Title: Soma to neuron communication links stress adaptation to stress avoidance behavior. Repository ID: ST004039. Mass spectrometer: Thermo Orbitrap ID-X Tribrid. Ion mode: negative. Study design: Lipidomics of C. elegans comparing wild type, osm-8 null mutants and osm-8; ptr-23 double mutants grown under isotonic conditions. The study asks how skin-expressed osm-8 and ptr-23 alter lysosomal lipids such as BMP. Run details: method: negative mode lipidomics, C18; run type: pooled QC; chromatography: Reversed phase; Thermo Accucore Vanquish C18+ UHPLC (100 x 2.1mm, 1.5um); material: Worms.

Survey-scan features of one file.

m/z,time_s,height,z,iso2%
460.1358,39,2.4e5,-,-
282.0843,39,1.9e5,-,-
341.0987,39,1.4e5,-,-
349.1056,39,6.8e4,-,-
335.1266,39,6.2e4,-,-
332.0589,39,6.2e4,-,-
277.0847,39,6.2e4,-,-
376.1246,39,5.8e4,-,-
254.0781,39,5.8e4,-,-
365.1006,39,5.6e4,-,-
331.0952,39,5.4e4,-,-
291.0640,39,5.0e4,-,-
325.1058,39,4.7e4,-,-
297.0975,39,4.7e4,-,-
274.0390,41,4.4e5,1,-
355.1097,41,3.8e5,1,38
353.0133,41,3.7e5,-,-
275.0691,41,1.5e5,-,-
293.0796,41,1.2e5,-,-
263.0690,41,8.8e4,-,-
333.1110,41,8.7e4,-,-
297.1109,41,7.2e4,-,-
307.0953,41,7.2e4,-,-
259.0742,41,6.1e4,-,-
360.1297,41,5.6e4,-,-
317.1160,41,5.5e4,-,-
347.0899,41,5.3e4,-,-
315.1004,41,5.1e4,-,-
311.0901,41,4.7e4,-,-
382.1287,42,2.7e5,-,-
325.1655,42,1.4e5,-,-
351.1213,42,1.0e5,-,-
298.9429,42,9.8e4,-,-
409.1632,42,7.9e4,-,-
353.1369,42,7.4e4,-,-
379.1530,42,6.0e4,-,-
296.0822,44,2.2e5,-,-
356.1031,44,1.7e5,-,-
255.1349,44,1.3e5,-,-
277.1079,44,1.1e5,-,-
265.1081,44,8.7e4,-,-
293.1030,44,5.4e4,-,-
341.1602,45,1.6e5,-,-
256.1552,45,1.6e5,-,-
319.0588,45,1.5e5,-,-
295.1184,45,1.2e5,-,-
275.1287,45,7.8e4,-,-
251.0925,45,7.4e4,-,-
324.1087,45,7.2e4,-,-
285.1818,45,7.1e4,-,-
291.0775,45,5.5e4,-,-
334.1659,45,4.9e4,-,-
346.1955,47,2.9e5,-,-
485.1924,47,2.9e5,-,-
297.1342,47,2.9e5,-,-
414.2130,47,2.8e5,-,-
307.0105,47,1.4e5,-,-
282.1710,47,1.3e5,-,-
314.2335,47,1.1e5,-,-
311.1135,47,8.5e4,-,-
281.1030,47,7.0e4,-,-
411.2020,47,5.1e4,-,-
254.1396,47,5.1e4,-,-
297.1706,48,1.2e5,-,-
625.4289,48,9.5e4,-,-
443.1457,48,7.8e4,-,-
317.0368,48,6.7e4,-,-
323.1498,48,6.2e4,-,-
274.1811,50,4.5e5,1,-
279.1236,50,4.4e5,1,-
271.1913,50,4.2e5,1,-
331.2124,50,3.4e5,1,-
263.1287,50,3.2e5,1,-
253.1443,50,3.1e5,-,-
256.1916,50,3.0e5,1,-
397.1566,50,2.3e5,-,-
274.0389,50,2.1e5,-,-
261.1130,50,1.5e5,-,-
302.9848,50,1.5e5,-,-
397.1401,50,1.3e5,-,-
377.2553,50,7.9e4,-,-
319.1550,50,7.7e4,-,-
673.4286,50,6.6e4,-,-
455.2285,50,6.4e4,-,-
316.2127,50,6.1e4,-,-
284.1582,50,5.6e4,-,-
424.1755,52,2.6e5,1,-
277.1443,52,2.3e5,-,-
281.1394,52,2.0e5,-,-
255.1599,52,2.0e5,1,-
267.1600,52,2.0e5,-,-
251.1287,52,1.8e5,-,-
285.1706,52,1.8e5,-,-
288.1967,52,1.5e5,-,-
339.1445,52,1.3e5,-,-
375.2387,52,8.9e4,-,-
340.2125,52,8.7e4,-,-
259.0871,52,8.4e4,-,-
305.1968,52,7.0e4,-,-
288.1815,52,6.4e4,-,-
269.1757,53,2.3e5,1,-
283.1913,53,2.1e5,-,-
327.1811,53,1.6e5,-,-
285.0288,53,1.4e5,-,-
257.1756,53,1.3e5,-,-
265.1442,53,1.3e5,-,-
420.1659,53,1.0e5,-,-
251.0774,53,9.1e4,-,-
276.1968,53,8.6e4,-,-
349.2016,53,8.6e4,-,-
413.2540,53,8.3e4,-,-
381.0292,53,7.5e4,-,-
365.1965,53,7.4e4,-,-
301.0056,53,7.4e4,-,-
380.0322,53,6.4e4,-,-
337.2017,53,4.9e4,-,-
297.0978,53,4.8e4,-,-
347.0571,55,2.2e5,-,-
506.2519,55,9.8e4,-,-
457.1386,55,9.6e4,-,-
317.0004,55,8.1e4,-,-
328.1849,55,6.1e4,-,-
359.1343,55,4.9e4,-,-
311.0807,56,2.8e5,-,-
826.5425,56,2.2e5,1,-
374.0760,56,1.6e5,-,-
385.2591,56,1.4e5,-,-
383.2071,56,1.0e5,-,-
371.1016,56,1.0e5,-,-
349.0541,56,8.7e4,-,-
359.2434,56,8.7e4,-,-
284.9740,56,8.4e4,-,-
250.1562,56,7.8e4,-,-
353.1966,56,6.0e4,-,-
282.0982,56,5.2e4,-,-
309.1705,58,4.3e5,1,-
323.1863,58,1.4e5,-,-
425.0732,58,9.0e4,-,-
347.1860,58,8.8e4,-,-
279.1599,58,8.7e4,-,-
412.9799,58,7.3e4,-,-
471.1538,58,6.6e4,-,-
379.2120,58,5.2e4,-,-
282.2073,58,4.8e4,-,-
281.1757,59,1.2e5,-,-
439.9990,59,1.0e5,-,-
295.1550,59,9.0e4,-,-
503.2494,59,8.4e4,-,-
362.1718,59,7.4e4,-,-
445.1866,59,7.1e4,-,-
387.2749,59,6.7e4,-,-
403.2697,59,6.2e4,-,-
441.2492,59,5.2e4,-,-
465.2348,61,3.3e5,-,-
313.0970,61,1.3e5,-,-
314.2124,61,7.5e4,-,-
436.2468,62,3.1e5,-,-
437.2398,62,2.8e5,-,-
285.2069,62,2.7e5,-,-
299.1862,62,2.5e5,-,-
297.0470,62,2.0e5,-,-
401.1812,62,1.8e5,-,-
273.1706,62,1.6e5,-,-
351.2173,62,1.6e5,-,-
367.2121,62,1.5e5,-,-
373.0084,62,1.4e5,-,-
251.1650,62,1.4e5,-,-
399.2748,62,1.2e5,-,-
455.3008,62,1.0e5,-,-
397.2228,62,1.0e5,-,-
543.2232,62,9.4e4,-,-
445.2802,62,7.3e4,-,-
283.0284,62,7.3e4,-,-
344.2439,62,6.9e4,-,-
440.9960,62,6.2e4,-,-
375.2020,64,2.3e5,-,-
450.2620,64,1.8e5,-,-
453.2338,64,1.2e5,-,-
498.2622,64,1.1e5,-,-
385.0627,64,1.1e5,-,-
273.1495,64,1.0e5,-,-
381.2278,64,1.0e5,-,-
534.2274,64,1.0e5,-,-
353.2329,64,1.0e5,-,-
439.3059,64,9.4e4,-,-
471.2596,64,9.1e4,-,-
457.2805,64,8.9e4,-,-
374.1897,64,8.7e4,-,-
290.1324,64,8.3e4,-,-
305.1239,64,7.9e4,-,-
508.0309,64,6.9e4,-,-
415.2697,64,6.8e4,-,-
455.2645,64,6.4e4,-,-
388.2055,64,6.1e4,-,-
521.2601,64,5.8e4,-,-
525.2551,64,5.5e4,-,-
294.0693,65,4.2e5,-,-
297.1065,65,2.9e5,-,-
325.2381,65,2.5e5,-,-
263.0647,65,1.9e5,-,-
